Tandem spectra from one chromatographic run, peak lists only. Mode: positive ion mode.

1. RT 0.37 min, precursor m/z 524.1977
119.049 45
123.044 108
136.075 752
137.079 75
147.044 109
165.055 924
166.058 104
182.081 999
183.084 138

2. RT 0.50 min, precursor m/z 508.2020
120.080 870
121.084 84
127.039 21
131.049 39
149.059 72
166.086 999
167.089 118

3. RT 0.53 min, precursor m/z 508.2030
120.081 885
121.084 83
127.039 31
131.049 34
149.060 66
166.086 999
167.089 106

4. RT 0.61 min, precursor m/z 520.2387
103.055 21
120.081 827
121.084 96
127.038 31
131.051 36
149.059 50
166.086 999
167.088 110
203.054 22
365.107 76

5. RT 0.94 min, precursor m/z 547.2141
144.081 25
146.060 108
159.091 27
188.070 999
189.074 140
205.096 262
206.100 50

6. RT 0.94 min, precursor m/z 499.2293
144.081 32
146.059 131
159.091 28
188.071 999
189.074 142
205.097 260
206.101 52

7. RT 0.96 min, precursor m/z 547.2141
144.080 24
146.059 92
159.092 35
188.070 999
189.074 130
205.097 280
206.100 42

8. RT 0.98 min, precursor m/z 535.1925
144.079 21
146.060 102
159.091 35
188.070 999
189.074 129
205.097 264
206.101 33

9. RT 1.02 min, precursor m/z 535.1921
144.081 25
146.060 123
159.091 42
188.071 999
189.074 131
205.097 264
206.101 35
353.085 29

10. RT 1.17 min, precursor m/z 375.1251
97.025 41
127.038 999
128.042 52
165.056 56
193.047 141
195.027 46
217.082 51
313.126 95
375.126 499

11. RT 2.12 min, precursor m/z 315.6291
110.071 95
132.047 67
149.061 60
150.054 75
151.062 68
163.039 143
187.090 69
195.089 44
203.077 45
231.078 346
233.093 47
233.139 63
259.119 444
271.100 65
277.129 999
284.117 111
302.126 446

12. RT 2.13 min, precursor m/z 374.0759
117.033 55
135.045 129
136.051 25
145.029 140
161.013 25
163.039 999
164.039 115
185.018 31
215.055 27
231.019 26
255.014 27
273.029 103
359.072 32

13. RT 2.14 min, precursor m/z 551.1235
138.065 55
145.029 128
163.038 999
164.043 114
195.087 796
196.089 118
273.029 105
377.089 44
405.072 70
411.063 119
429.071 127
447.082 51
494.010 56

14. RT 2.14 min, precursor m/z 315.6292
110.070 67
113.072 44
132.044 77
140.082 71
149.060 99
150.057 132
151.063 53
163.036 69
231.078 300
233.140 57
259.118 391
277.130 999
284.114 120
285.132 44
302.125 432

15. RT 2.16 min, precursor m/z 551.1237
135.046 87
145.030 31
163.039 999
164.043 70
195.088 706
196.090 38
237.004 30
249.029 53
255.017 46
273.025 31
341.052 33
411.064 118
429.070 75
447.076 31

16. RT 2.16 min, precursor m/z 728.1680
163.039 279
164.043 38
215.055 24
355.101 53
377.085 999
378.088 129

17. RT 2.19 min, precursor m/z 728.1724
163.039 265
164.041 29
215.053 24
355.104 52
374.075 25
377.084 999
378.085 115

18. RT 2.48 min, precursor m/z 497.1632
140.069 40
317.083 133
497.161 999

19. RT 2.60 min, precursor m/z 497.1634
202.066 20
317.087 108
497.164 999

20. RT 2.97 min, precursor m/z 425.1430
86.096 63
91.053 32
136.077 69
165.057 26
182.083 40
197.127 29
215.140 69
219.024 29
237.082 41
255.096 47
322.169 88
323.182 25
381.180 32
425.142 999

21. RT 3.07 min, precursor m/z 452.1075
127.038 940
128.042 57
149.021 295
164.987 115
182.997 220
185.042 106
201.007 330
219.018 228
243.018 63
261.028 63
267.085 104
269.062 67
311.074 222
327.039 197
329.084 999
330.087 74
345.048 130
351.039 187
353.085 110
369.051 130
393.117 303
395.094 355

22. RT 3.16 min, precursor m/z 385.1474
84.082 41
110.072 27
129.103 67
151.039 46
156.077 55
223.095 111
225.109 57
385.148 999

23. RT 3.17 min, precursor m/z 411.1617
193.044 55
219.023 744
220.025 82
221.017 55
237.026 67
365.079 72
409.184 114
411.162 999

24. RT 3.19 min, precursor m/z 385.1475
116.068 41
120.082 33
123.116 34
143.117 34
147.044 47
207.138 51
209.123 34
223.096 59
225.109 91
385.147 999

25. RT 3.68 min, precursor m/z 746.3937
173.129 48
197.092 76
199.142 32
201.123 93
205.119 45
215.103 277
216.104 40
229.118 184
268.165 82
286.176 140
296.161 412
297.164 59
314.171 746
315.174 132
328.186 61
330.166 159
425.204 79
443.214 999
444.217 249
542.282 380
543.284 139
641.349 87

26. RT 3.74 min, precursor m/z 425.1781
120.080 159
129.102 118
136.075 27
166.086 82
169.136 62
170.136 26
197.126 40
203.055 63
217.083 30
263.128 50
268.166 51
315.108 37
425.178 999

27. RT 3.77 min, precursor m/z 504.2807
112.075 135
130.086 755
131.090 55
135.118 70
137.060 290
153.126 59
161.061 74
187.074 58
190.110 145
251.105 88
279.102 119
291.099 89
311.127 118
312.131 50
334.151 103
349.110 88
352.160 620
353.167 66
355.172 59
501.232 999
502.234 462
504.280 89

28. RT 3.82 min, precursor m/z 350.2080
99.042 145
102.091 155
115.038 94
123.116 389
143.094 508
145.050 461
156.103 122
159.066 359
200.095 96
202.108 999
203.111 120
215.117 229
216.123 515
243.113 976
244.117 274
245.151 83
271.108 560
272.112 124
285.124 325
286.126 88
303.132 215
324.217 96

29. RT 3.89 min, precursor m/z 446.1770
123.044 24
127.039 36
149.059 87
159.030 26
167.071 91
177.054 439
178.059 62
195.065 999
196.069 186
197.071 24

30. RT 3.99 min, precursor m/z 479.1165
120.083 61
177.033 99
227.051 51
231.061 587
271.040 90
272.055 71
315.140 79
393.116 169
435.129 730
436.134 129
437.135 49
479.114 999

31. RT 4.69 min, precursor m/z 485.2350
109.102 53
127.109 57
135.118 85
147.116 78
153.126 48
203.179 60
221.192 68
229.065 46
317.084 330
349.110 193
485.237 999

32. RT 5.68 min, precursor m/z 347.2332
116.071 40
150.090 132
151.096 39
160.078 35
162.089 35
176.067 63
178.084 33
204.065 52
246.183 73
260.202 100
286.216 48
302.213 108
304.227 121
330.213 70
347.234 999

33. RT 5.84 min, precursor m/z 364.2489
163.112 127
194.153 186
196.168 84
215.181 99
220.170 106
233.190 363
234.188 155
248.162 84
260.204 60
261.187 77
262.179 54
266.174 59
280.190 999
281.195 164
300.235 115
318.244 404
319.247 75
336.246 67
346.236 245
347.243 96
348.251 96
364.251 503

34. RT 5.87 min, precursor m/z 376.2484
111.068 20
124.077 21
182.081 44
183.087 37
196.098 52
206.118 21
234.185 25
250.210 20
267.179 40
268.189 35
275.159 21
280.190 30
291.144 68
316.228 25
318.211 25
347.202 34
362.242 39
376.250 999

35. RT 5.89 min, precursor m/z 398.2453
77.002 30
110.072 41
145.065 36
214.097 96
240.126 37
280.189 35
307.223 50
325.224 68
334.233 35
337.223 101
352.239 999
353.239 321
354.233 52
355.248 39
396.274 69
398.245 333

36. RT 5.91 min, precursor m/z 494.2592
133.030 909
163.042 274
178.085 597
179.093 367
196.096 268
214.105 245
301.145 373
306.204 227
339.131 425
356.137 999
357.139 236
362.233 405
494.254 387

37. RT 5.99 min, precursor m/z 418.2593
220.120 196
254.173 125
278.127 175
285.163 83
285.218 76
355.236 92
357.215 136
357.254 999
358.260 218
385.249 120
416.281 387

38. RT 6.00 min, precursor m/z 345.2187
98.981 38
148.074 102
149.084 229
150.093 47
164.096 47
174.059 36
175.064 181
176.069 115
188.070 36
189.008 35
192.089 213
193.096 61
202.120 57
284.199 81
285.207 41
286.184 42
302.209 116
302.251 54
328.189 157
345.217 999

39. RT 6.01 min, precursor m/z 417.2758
169.102 43
200.117 46
220.119 39
278.115 39
286.215 45
355.242 60
357.255 269
358.253 68
371.274 89
415.255 60
417.274 999

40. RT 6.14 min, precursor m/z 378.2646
136.054 28
145.063 29
275.162 33
290.172 91
293.162 27
294.165 39
332.258 351
333.262 126
349.223 30
376.249 48
378.263 999

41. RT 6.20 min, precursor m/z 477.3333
133.063 45
152.108 42
153.125 120
182.081 57
198.115 61
220.135 37
233.190 116
240.123 49
245.190 51
286.227 38
304.227 263
306.239 45
346.236 91
347.243 56
348.255 815
349.257 269
350.262 63
390.264 164
391.268 64
475.320 324
477.333 999

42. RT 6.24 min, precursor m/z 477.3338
153.128 139
154.089 69
177.110 60
178.086 126
180.100 47
196.099 48
233.188 47
240.123 74
245.191 146
264.195 67
304.235 94
305.224 50
318.242 72
346.239 160
347.241 56
348.254 281
349.258 67
390.264 268
391.269 50
475.318 58
477.333 999

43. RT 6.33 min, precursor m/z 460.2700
119.085 110
121.028 127
137.060 653
138.063 56
161.059 283
162.063 51
199.075 199
203.085 80
231.081 242
232.087 62
248.083 107
259.075 282
260.082 241
261.089 67
263.107 259
264.110 46
276.078 152
277.084 61
291.102 999
292.107 238
308.104 56
323.128 196

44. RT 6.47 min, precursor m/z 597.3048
109.101 26
119.090 25
135.119 28
163.151 23
173.026 27
263.239 24
280.263 369
281.264 52
298.276 41
303.191 23
319.189 32
320.256 28
335.082 25
337.275 999
338.278 295
339.279 25
440.200 27

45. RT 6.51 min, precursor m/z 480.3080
104.109 30
184.075 151
306.201 24
306.280 999
307.284 250
308.287 58
365.106 27
394.196 48
477.328 37
478.331 41

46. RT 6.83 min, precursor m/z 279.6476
86.097 161
93.071 140
95.087 90
104.106 286
124.999 378
131.001 210
133.066 311
136.930 150
139.030 116
148.036 91
149.016 162
154.940 298
163.014 100
172.951 188
180.958 155
184.073 999
194.096 111
198.968 227
210.971 144
216.977 286
228.979 195
240.030 96

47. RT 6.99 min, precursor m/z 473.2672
120.967 91
136.930 66
154.938 41
172.953 119
195.005 69
210.966 42
228.977 108
239.239 50
308.944 49
313.273 395
314.281 78
337.208 104
353.264 44
364.972 46
415.223 106
417.169 49
433.232 999
434.237 177
449.201 115
467.204 63

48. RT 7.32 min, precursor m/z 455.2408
119.082 47
133.099 36
145.100 82
155.009 56
165.090 43
173.094 34
178.084 73
187.149 45
196.096 140
205.158 78
215.143 93
216.147 41
233.154 59
234.157 38
240.123 224
284.090 66
313.276 58
355.188 999
356.191 235
370.255 59
452.315 67
453.319 51

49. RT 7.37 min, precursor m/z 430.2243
95.086 67
98.984 145
138.093 22
154.942 28
155.011 310
172.948 22
173.022 68
195.002 94
210.965 26
228.980 36
239.237 70
257.247 29
270.932 28
290.137 42
308.947 52
313.274 999
314.279 188
326.962 22
332.222 83
353.267 32
388.248 162
415.218 26

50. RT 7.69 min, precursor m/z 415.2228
83.050 115
155.012 67
176.991 272
209.085 53
415.222 999

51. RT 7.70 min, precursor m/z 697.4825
95.084 41
121.101 29
123.118 35
133.099 42
137.134 37
147.118 32
155.012 84
161.131 42
163.150 33
173.021 26
263.238 209
264.238 28
319.268 31
337.272 162
561.485 65
599.504 999
600.506 315
601.507 108
693.487 29
694.480 264
695.474 56
697.486 31

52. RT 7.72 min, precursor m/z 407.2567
81.070 29
95.083 78
98.985 318
109.101 72
111.045 31
116.995 51
123.114 32
150.091 36
152.106 45
153.129 34
155.009 999
178.086 219
179.091 35
194.117 25
196.098 176
212.128 40
234.186 40
240.122 240
241.128 49
251.204 40
313.273 41
364.247 205

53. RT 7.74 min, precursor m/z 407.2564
81.073 24
83.086 25
95.086 42
97.101 34
98.984 345
109.101 45
111.047 24
116.995 24
123.115 23
130.086 45
150.093 55
152.071 25
152.104 37
155.010 999
156.013 28
178.086 166
195.136 35
196.098 168
240.123 180
313.278 35
364.248 113
365.253 43

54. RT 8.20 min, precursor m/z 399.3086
175.016 160
231.078 115
399.309 999

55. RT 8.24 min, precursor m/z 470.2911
91.054 42
153.128 80
155.010 45
175.019 40
200.105 77
226.123 196
228.101 97
251.047 999
254.141 47
272.128 320
273.131 76
274.107 77
276.156 66
302.142 43
307.109 944
350.240 45
363.173 610
369.327 47
424.255 177
425.265 51
452.280 90
470.288 199

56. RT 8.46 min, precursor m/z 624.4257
324.217 22
346.239 39
364.249 223
365.251 50
382.260 59
475.992 21
477.990 36
480.348 28
540.006 103
558.016 36
606.417 27
622.029 999
624.424 32

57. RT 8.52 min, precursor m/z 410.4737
83.049 22
98.982 22
155.011 28
186.221 19
242.287 18
313.274 37
410.473 999

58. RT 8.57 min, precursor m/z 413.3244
313.270 48
410.473 999
411.475 436
413.324 729

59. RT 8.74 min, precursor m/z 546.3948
316.231 91
530.396 48
544.388 72
546.395 999

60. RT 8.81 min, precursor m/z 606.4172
238.181 29
243.174 24
248.167 33
254.177 28
266.176 108
280.192 29
318.243 36
346.238 260
347.241 58
364.248 999
365.252 243
366.254 31
480.348 165
481.351 57
508.344 41
588.407 50
589.405 24
606.417 180

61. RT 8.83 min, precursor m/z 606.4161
220.172 37
233.189 28
238.183 55
248.157 47
254.177 47
261.189 26
266.175 135
318.246 77
336.221 29
342.203 30
346.237 409
347.242 74
364.249 999
365.254 240
366.256 40
394.305 39
480.349 190
481.356 63
508.343 32
588.406 87
589.414 37
606.415 182

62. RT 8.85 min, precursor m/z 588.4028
166.086 80
180.096 57
220.100 50
344.185 47
344.221 472
345.229 75
346.233 46
358.242 102
359.241 46
366.245 85
408.259 50
457.337 47
558.012 54
572.408 46
586.387 59
588.407 999

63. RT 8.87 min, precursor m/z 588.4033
108.088 52
166.088 92
258.117 55
344.221 324
345.226 116
358.230 83
366.251 150
457.345 217
458.350 56
493.390 81
558.017 70
572.408 101
588.407 999

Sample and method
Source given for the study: food metagenome
Instrument: maXis
Preparation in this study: Standard ethanol extraction of liquid foods; C18 reversed-phase UHPLC on a Bruker maXis Impact, positive polarity data-dependent MS/MS.
Material: Carrot_juice
Method: C18 RP-UHPLC, positive mode, maXis Impact
Extract: ethanol
Project: GFOP - Food - Plate8 normalLQ
Tags: Global FoodOmics, GFOP, food, beverage, liquid, metabolome
